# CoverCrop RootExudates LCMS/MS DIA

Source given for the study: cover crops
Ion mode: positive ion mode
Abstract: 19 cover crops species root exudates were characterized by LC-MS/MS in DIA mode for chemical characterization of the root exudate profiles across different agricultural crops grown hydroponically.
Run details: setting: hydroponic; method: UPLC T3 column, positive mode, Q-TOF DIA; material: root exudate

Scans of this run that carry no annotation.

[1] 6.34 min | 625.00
114.091 / 104
121.028 / 85
149.024 / 281
201.047 / 31
207.065 / 134
211.112 / 297
212.115 / 41
247.058 / 32
252.175 / 94
253.123 / 38
254.190 / 82
258.221 / 94
265.107 / 93
266.192 / 91
268.209 / 33
270.221 / 74
279.094 / 29
280.207 / 31
301.181 / 48
305.100 / 59
312.197 / 37
353.172 / 62
364.263 / 94
395.074 / 85
397.307 / 31
410.269 / 1000
411.272 / 272
412.275 / 36
416.316 / 56
453.115 / 96
461.143 / 47
493.168 / 133
495.256 / 213
496.260 / 52
521.329 / 34
607.329 / 34

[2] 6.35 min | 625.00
114.091 / 114
121.029 / 230
149.024 / 699
150.027 / 54
151.033 / 132
204.981 / 51
207.065 / 270
211.112 / 358
212.115 / 50
247.058 / 49
252.175 / 118
253.123 / 38
254.190 / 100
258.222 / 102
265.107 / 134
266.192 / 98
268.209 / 42
270.221 / 87
271.133 / 37
301.180 / 42
305.099 / 89
353.172 / 77
364.263 / 88
395.073 / 364
396.077 / 67
397.305 / 39
410.269 / 1000
411.038 / 42
411.272 / 284
416.316 / 39
417.056 / 53
453.116 / 159
493.168 / 222
494.172 / 42
495.256 / 243
496.260 / 55

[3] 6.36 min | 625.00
114.092 / 121
121.029 / 365
149.024 / 1000
150.027 / 75
151.033 / 408
204.981 / 65
207.066 / 361
211.112 / 360
212.116 / 52
229.049 / 43
233.112 / 78
236.143 / 65
247.058 / 43
252.174 / 100
253.123 / 48
254.190 / 109
258.222 / 92
265.107 / 153
266.191 / 92
270.221 / 89
305.100 / 86
353.173 / 86
355.153 / 46
364.264 / 57
395.073 / 716
396.077 / 142
396.253 / 45
397.305 / 44
410.269 / 640
411.038 / 74
411.272 / 169
417.055 / 73
453.116 / 139
493.168 / 246
494.172 / 48
495.256 / 160

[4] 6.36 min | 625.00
109.011 / 52
114.092 / 109
121.029 / 347
124.022 / 71
149.024 / 1000
150.027 / 76
151.033 / 789
152.035 / 69
204.981 / 60
207.065 / 338
211.112 / 345
212.116 / 61
222.128 / 67
233.111 / 153
236.143 / 83
252.175 / 73
253.122 / 50
254.191 / 102
258.222 / 92
265.108 / 128
266.193 / 79
270.222 / 81
305.100 / 49
353.172 / 84
355.081 / 45
355.152 / 78
395.073 / 816
396.077 / 150
410.269 / 307
411.039 / 69
411.272 / 82
417.056 / 77
440.353 / 82
453.115 / 83
493.168 / 201
495.257 / 68

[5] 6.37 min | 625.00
109.011 / 74
114.091 / 91
121.028 / 226
124.022 / 87
149.024 / 629
150.028 / 48
151.033 / 1000
152.036 / 84
153.029 / 35
204.981 / 47
207.066 / 211
211.112 / 312
212.115 / 48
222.129 / 106
233.112 / 190
236.144 / 101
252.175 / 58
253.123 / 37
254.191 / 88
258.222 / 76
265.107 / 76
266.192 / 59
270.222 / 68
272.237 / 41
353.173 / 79
355.152 / 102
395.074 / 458
396.077 / 84
410.269 / 116
411.039 / 49
417.056 / 60
440.352 / 185
441.355 / 54
453.116 / 40
493.169 / 130
607.330 / 38

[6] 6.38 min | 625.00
109.011 / 72
114.092 / 87
121.028 / 123
124.022 / 93
149.024 / 371
151.033 / 1000
152.035 / 72
153.028 / 35
207.066 / 112
211.112 / 296
212.116 / 45
222.128 / 133
223.133 / 33
233.111 / 188
234.115 / 30
236.143 / 119
252.175 / 54
253.123 / 39
254.191 / 84
258.223 / 72
265.108 / 54
266.192 / 53
268.208 / 33
270.222 / 70
272.237 / 37
279.094 / 28
353.173 / 76
355.152 / 105
395.074 / 185
396.077 / 32
410.270 / 52
417.055 / 36
440.352 / 297
441.356 / 91
493.168 / 76
607.330 / 42

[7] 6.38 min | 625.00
109.011 / 74
114.092 / 118
121.029 / 70
124.022 / 91
149.024 / 221
151.033 / 1000
152.036 / 62
207.066 / 81
207.105 / 35
211.112 / 371
212.116 / 59
221.120 / 39
222.128 / 207
223.133 / 46
233.112 / 203
236.143 / 193
237.147 / 48
252.175 / 62
253.121 / 51
254.190 / 94
258.222 / 93
265.107 / 50
266.193 / 68
268.208 / 49
270.221 / 93
271.134 / 40
272.238 / 44
279.095 / 35
353.173 / 101
355.152 / 114
395.073 / 63
440.352 / 396
441.355 / 124
493.168 / 73
521.329 / 35
607.330 / 55

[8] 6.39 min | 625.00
109.011 / 67
114.092 / 195
124.022 / 87
149.024 / 188
151.033 / 1000
152.036 / 60
165.071 / 65
196.090 / 58
207.066 / 101
211.112 / 647
212.116 / 102
221.120 / 87
222.128 / 326
223.134 / 68
233.112 / 217
236.144 / 423
237.147 / 98
252.175 / 100
253.122 / 96
254.191 / 151
258.222 / 159
265.108 / 91
266.193 / 124
268.208 / 76
270.222 / 163
271.134 / 73
272.237 / 72
353.173 / 171
355.152 / 117
440.352 / 466
441.355 / 132
493.168 / 153
521.329 / 59
603.923 / 66
606.409 / 71
607.329 / 83

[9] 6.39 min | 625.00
114.092 / 284
149.024 / 178
151.033 / 715
152.062 / 95
165.070 / 100
196.089 / 79
201.047 / 87
207.066 / 125
211.112 / 1000
212.116 / 154
221.120 / 142
222.128 / 355
233.112 / 160
236.144 / 722
237.146 / 159
252.175 / 180
253.121 / 156
254.191 / 236
258.222 / 238
265.107 / 179
266.194 / 182
268.208 / 99
270.222 / 239
271.133 / 115
272.238 / 176
279.094 / 85
353.173 / 283
440.352 / 355
441.210 / 122
441.356 / 97
493.168 / 386
494.172 / 88
521.329 / 88
603.924 / 92
606.409 / 162
607.330 / 99

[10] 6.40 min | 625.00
84.960 / 77
114.092 / 275
149.024 / 154
151.034 / 255
152.063 / 94
165.071 / 84
196.090 / 92
201.047 / 86
207.066 / 159
210.147 / 76
211.112 / 1000
212.115 / 161
221.121 / 116
222.127 / 204
236.144 / 649
237.147 / 139
238.158 / 80
252.175 / 216
253.121 / 141
254.191 / 214
258.222 / 224
265.107 / 256
266.193 / 149
268.209 / 82
270.222 / 244
271.133 / 111
272.238 / 297
353.173 / 300
440.352 / 125
441.211 / 238
493.168 / 588
494.172 / 120
497.143 / 136
521.329 / 85
603.924 / 86
606.409 / 164

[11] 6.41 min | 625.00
91.055 / 75
114.092 / 266
149.023 / 150
151.033 / 70
152.062 / 86
165.070 / 72
196.089 / 72
201.047 / 76
207.066 / 159
211.112 / 1000
212.115 / 141
221.121 / 95
222.128 / 117
236.144 / 506
237.146 / 105
238.158 / 73
241.087 / 77
251.093 / 86
252.175 / 197
253.122 / 137
254.191 / 182
258.221 / 207
265.107 / 315
266.194 / 156
268.209 / 71
270.222 / 221
271.133 / 110
272.237 / 359
279.094 / 78
353.173 / 290
441.210 / 299
493.168 / 702
494.172 / 153
497.142 / 283
521.331 / 78
606.410 / 110

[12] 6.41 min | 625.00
84.960 / 73
114.092 / 245
149.024 / 184
152.062 / 91
165.070 / 72
196.089 / 80
201.047 / 86
207.066 / 167
211.112 / 1000
212.115 / 154
221.121 / 72
222.128 / 75
236.144 / 360
241.088 / 94
251.093 / 126
252.176 / 165
253.122 / 144
254.191 / 163
258.222 / 197
265.107 / 335
266.192 / 141
270.222 / 207
271.133 / 112
272.237 / 404
273.241 / 76
279.094 / 85
353.172 / 318
366.243 / 138
419.204 / 100
441.209 / 261
444.382 / 131
449.214 / 97
493.168 / 688
494.172 / 147
497.142 / 458
498.146 / 103

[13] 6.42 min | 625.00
84.960 / 67
114.092 / 214
119.086 / 69
149.024 / 208
152.062 / 88
196.089 / 78
201.047 / 69
207.066 / 154
211.112 / 1000
212.116 / 163
236.143 / 228
241.087 / 81
251.093 / 176
252.175 / 118
253.123 / 140
254.190 / 158
258.222 / 183
265.107 / 315
266.193 / 153
270.222 / 195
271.133 / 123
272.237 / 364
280.206 / 105
353.172 / 348
366.242 / 454
367.246 / 109
419.204 / 128
423.264 / 107
441.209 / 146
444.383 / 182
449.215 / 133
493.168 / 541
494.172 / 127
497.142 / 594
498.145 / 137
521.329 / 71

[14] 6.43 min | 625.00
91.055 / 59
114.092 / 203
128.063 / 59
149.023 / 185
152.063 / 78
153.069 / 59
196.089 / 75
207.065 / 130
211.112 / 1000
212.115 / 163
236.144 / 118
251.092 / 156
252.175 / 89
253.122 / 141
254.190 / 124
258.222 / 160
265.108 / 252
266.192 / 158
270.221 / 179
271.133 / 112
272.237 / 238
280.143 / 77
280.206 / 139
353.172 / 363
354.175 / 73
366.243 / 795
367.246 / 202
419.204 / 99
423.264 / 125
441.210 / 63
444.383 / 138
449.214 / 109
493.168 / 361
494.172 / 76
497.141 / 572
498.146 / 125

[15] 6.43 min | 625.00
114.091 / 148
149.024 / 136
152.062 / 74
153.070 / 67
196.089 / 77
207.066 / 92
211.112 / 1000
212.116 / 167
225.128 / 53
236.144 / 59
251.092 / 110
252.174 / 65
253.122 / 144
254.191 / 96
258.221 / 118
265.107 / 168
266.193 / 133
268.207 / 52
270.222 / 134
271.133 / 129
272.237 / 120
280.143 / 83
280.206 / 127
294.112 / 58
353.172 / 431
354.175 / 81
366.242 / 779
367.245 / 194
419.204 / 55
423.263 / 77
444.383 / 68
449.214 / 60
493.168 / 197
497.141 / 408
498.145 / 95
603.923 / 51

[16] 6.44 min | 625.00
114.092 / 100
149.024 / 76
152.062 / 62
153.069 / 57
165.070 / 38
196.089 / 78
197.095 / 34
207.066 / 52
211.112 / 1000
212.115 / 160
225.129 / 51
240.175 / 36
251.093 / 59
252.175 / 41
253.123 / 144
254.190 / 67
258.222 / 85
265.108 / 81
266.191 / 78
268.209 / 35
270.222 / 82
271.133 / 129
272.237 / 53
280.144 / 101
280.206 / 68
294.114 / 40
353.172 / 481
354.176 / 100
366.242 / 441
367.246 / 103
435.200 / 37
493.168 / 77
497.142 / 209
498.145 / 49
521.329 / 37
601.320 / 34

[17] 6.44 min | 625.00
114.092 / 74
149.024 / 46
152.062 / 64
153.069 / 53
165.070 / 38
168.093 / 28
193.100 / 27
196.089 / 81
197.095 / 31
207.066 / 35
211.112 / 1000
211.259 / 35
212.116 / 168
225.128 / 50
251.093 / 30
252.175 / 32
253.123 / 152
254.127 / 28
254.190 / 51
258.222 / 64
265.107 / 42
266.193 / 55
268.207 / 29
270.222 / 59
271.133 / 144
272.237 / 28
280.144 / 112
280.206 / 36
281.150 / 34
353.172 / 554
354.176 / 113
366.243 / 182
367.246 / 43
493.169 / 45
497.142 / 123
498.145 / 28

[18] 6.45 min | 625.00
114.092 / 65
149.024 / 35
152.062 / 61
153.070 / 53
165.071 / 35
168.093 / 30
196.089 / 80
197.094 / 25
207.066 / 34
211.112 / 1000
211.259 / 35
212.115 / 165
225.129 / 51
251.093 / 25
252.174 / 33
253.123 / 150
253.163 / 29
254.126 / 26
254.191 / 45
258.222 / 59
265.108 / 35
266.194 / 47
268.207 / 28
270.221 / 57
271.133 / 150
272.137 / 25
280.144 / 115
281.150 / 36
353.172 / 577
354.176 / 117
366.243 / 68
369.138 / 29
442.368 / 35
493.168 / 43
497.142 / 110
539.283 / 34

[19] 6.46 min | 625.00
91.054 / 27
114.092 / 74
128.063 / 27
149.024 / 47
152.062 / 61
153.070 / 52
165.070 / 39
168.093 / 31
196.089 / 76
197.095 / 27
207.066 / 43
211.112 / 1000
211.259 / 31
212.115 / 161
225.128 / 49
251.092 / 33
252.174 / 37
253.123 / 157
253.161 / 31
254.190 / 57
258.222 / 67
265.107 / 44
266.191 / 44
268.206 / 43
270.221 / 69
271.133 / 142
280.144 / 117
280.207 / 27
281.149 / 33
353.172 / 583
354.175 / 115
442.368 / 95
493.168 / 65
497.142 / 150
498.146 / 35
539.282 / 53

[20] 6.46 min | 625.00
91.054 / 42
114.091 / 132
115.054 / 42
128.063 / 40
149.024 / 84
152.062 / 69
153.070 / 59
165.071 / 52
196.089 / 75
201.048 / 43
207.065 / 83
211.112 / 1000
212.115 / 159
225.126 / 44
251.092 / 59
252.175 / 59
253.122 / 153
254.191 / 117
258.221 / 122
265.108 / 91
266.193 / 89
268.206 / 78
270.221 / 131
271.133 / 145
272.237 / 45
279.094 / 43
280.143 / 114
280.208 / 43
353.172 / 572
354.175 / 118
442.367 / 277
443.371 / 75
493.169 / 129
497.142 / 253
498.145 / 51
539.283 / 80

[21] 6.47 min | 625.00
84.960 / 76
91.055 / 105
114.092 / 247
128.063 / 75
149.024 / 160
152.063 / 83
196.089 / 81
201.047 / 80
207.066 / 156
211.112 / 1000
212.116 / 151
234.127 / 94
251.093 / 96
252.174 / 93
253.122 / 143
254.191 / 261
258.222 / 240
265.107 / 139
266.192 / 182
268.206 / 158
270.222 / 258
271.133 / 127
272.237 / 86
279.094 / 89
280.144 / 99
353.172 / 513
354.176 / 98
442.368 / 551
443.372 / 159
444.379 / 71
493.168 / 215
497.142 / 382
498.145 / 82
523.352 / 80
539.282 / 88
565.356 / 79

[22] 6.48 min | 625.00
84.960 / 149
91.055 / 204
105.070 / 135
114.092 / 500
115.055 / 159
119.086 / 133
128.063 / 177
129.069 / 127
149.023 / 269
165.070 / 134
201.047 / 151
207.066 / 321
211.112 / 1000
212.115 / 134
234.128 / 338
252.174 / 173
253.123 / 127
254.191 / 525
258.221 / 459
265.107 / 241
266.192 / 388
268.206 / 314
270.221 / 503
272.236 / 184
279.094 / 172
329.136 / 228
353.172 / 410
442.368 / 762
443.371 / 211
444.381 / 177
493.169 / 335
497.142 / 469
565.354 / 137
569.126 / 234
603.924 / 137
613.353 / 177

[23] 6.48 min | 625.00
84.960 / 211
91.055 / 383
105.071 / 215
114.091 / 709
115.055 / 265
119.086 / 184
128.063 / 307
129.069 / 252
141.070 / 183
149.024 / 444
152.062 / 215
155.084 / 218
201.047 / 229
207.066 / 504
211.112 / 1000
234.128 / 632
235.132 / 194
252.174 / 239
254.191 / 788
258.222 / 624
265.108 / 339
266.192 / 582
268.207 / 445
270.222 / 782
272.237 / 292
279.095 / 279
329.136 / 804
353.171 / 222
442.368 / 568
493.168 / 365
497.141 / 387
565.355 / 197
569.126 / 627
583.272 / 292
603.922 / 199
613.356 / 280

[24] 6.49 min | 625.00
91.055 / 278
105.070 / 172
114.092 / 515
115.054 / 230
128.063 / 296
129.070 / 227
141.070 / 194
145.101 / 157
149.024 / 305
152.062 / 200
153.069 / 174
155.086 / 221
165.070 / 159
207.066 / 389
211.112 / 744
234.128 / 506
252.175 / 196
254.191 / 555
258.222 / 438
265.108 / 322
266.192 / 398
268.206 / 283
270.222 / 559
272.238 / 246
279.095 / 174
329.136 / 1000
330.140 / 182
407.240 / 158
408.252 / 176
442.368 / 166
455.226 / 169
461.142 / 287
493.169 / 239
497.142 / 191
569.127 / 471
583.272 / 466

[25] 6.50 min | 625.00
91.054 / 205
105.034 / 135
105.070 / 134
114.091 / 333
115.054 / 186
128.062 / 226
129.069 / 162
131.085 / 120
141.070 / 147
149.024 / 245
152.062 / 158
153.070 / 147
155.085 / 191
183.116 / 134
201.047 / 133
207.066 / 283
211.112 / 567
234.128 / 281
252.175 / 170
254.191 / 346
258.222 / 299
265.107 / 317
266.193 / 257
268.207 / 154
270.221 / 359
272.237 / 192
279.095 / 137
329.137 / 1000
330.139 / 160
408.251 / 166
455.225 / 155
461.141 / 399
497.142 / 119
569.126 / 226
583.273 / 431
584.276 / 125

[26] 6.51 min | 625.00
91.055 / 200
105.034 / 159
105.071 / 119
114.091 / 294
115.055 / 174
128.062 / 189
129.069 / 113
141.070 / 130
149.023 / 248
152.063 / 161
153.069 / 140
155.085 / 149
165.070 / 118
183.117 / 108
207.066 / 297
211.112 / 625
234.128 / 116
252.174 / 192
254.191 / 241
258.222 / 241
265.108 / 442
266.192 / 202
270.222 / 319
272.237 / 155
279.095 / 107
313.106 / 163
329.136 / 1000
330.140 / 171
337.178 / 171
351.157 / 197
408.252 / 166
455.225 / 107
461.141 / 634
462.146 / 136
497.143 / 154
583.274 / 237

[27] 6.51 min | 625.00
91.055 / 185
105.034 / 169
105.070 / 98
114.092 / 289
115.054 / 154
128.062 / 173
129.070 / 96
141.070 / 124
149.023 / 244
152.063 / 152
153.070 / 132
155.085 / 125
165.070 / 100
201.047 / 97
207.066 / 292
211.112 / 691
212.116 / 107
252.174 / 166
254.191 / 238
258.222 / 217
265.108 / 445
266.193 / 239
268.208 / 99
270.222 / 335
272.238 / 151
279.094 / 105
313.105 / 240
329.136 / 1000
330.141 / 177
337.178 / 206
351.157 / 208
408.253 / 132
461.142 / 637
462.145 / 134
497.142 / 123
583.275 / 120

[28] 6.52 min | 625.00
91.055 / 204
105.034 / 202
114.092 / 344
115.054 / 164
128.063 / 167
129.069 / 109
141.070 / 112
149.023 / 247
152.062 / 147
153.069 / 119
155.086 / 125
165.071 / 123
201.047 / 103
207.066 / 307
211.113 / 761
212.116 / 123
252.175 / 155
254.191 / 283
258.222 / 227
265.108 / 469
266.193 / 292
268.208 / 130
270.222 / 335
272.237 / 147
279.094 / 109
280.207 / 181
295.171 / 99
313.105 / 334
329.136 / 1000
330.140 / 157
337.177 / 169
351.159 / 161
461.142 / 639
462.146 / 137
497.143 / 117
541.169 / 122

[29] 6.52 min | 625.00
84.960 / 127
91.055 / 240
105.034 / 262
105.070 / 132
114.091 / 414
115.055 / 160
128.063 / 177
141.070 / 119
149.023 / 359
152.062 / 157
153.069 / 128
165.070 / 128
173.061 / 131
201.047 / 144
207.066 / 414
211.112 / 1000
212.116 / 147
252.175 / 176
254.190 / 329
256.206 / 134
258.222 / 310
265.107 / 605
266.193 / 316
268.207 / 161
270.222 / 438
272.237 / 192
279.095 / 150
280.206 / 607
295.170 / 140
313.105 / 448
329.136 / 941
330.140 / 151
337.177 / 139
461.142 / 862
462.145 / 175
541.168 / 219

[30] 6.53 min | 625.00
91.054 / 155
105.033 / 142
114.091 / 383
115.054 / 104
128.062 / 114
149.023 / 395
152.062 / 104
165.070 / 98
201.047 / 115
207.065 / 469
211.112 / 813
212.115 / 119
229.048 / 135
236.143 / 112
252.175 / 160
254.190 / 273
256.206 / 104
258.222 / 238
265.107 / 667
266.193 / 251
268.207 / 145
270.221 / 314
272.237 / 139
279.093 / 113
280.206 / 887
281.209 / 199
284.234 / 100
295.170 / 129
313.105 / 283
329.137 / 424
453.117 / 135
461.142 / 1000
462.145 / 196
493.244 / 94
520.373 / 114
541.168 / 171
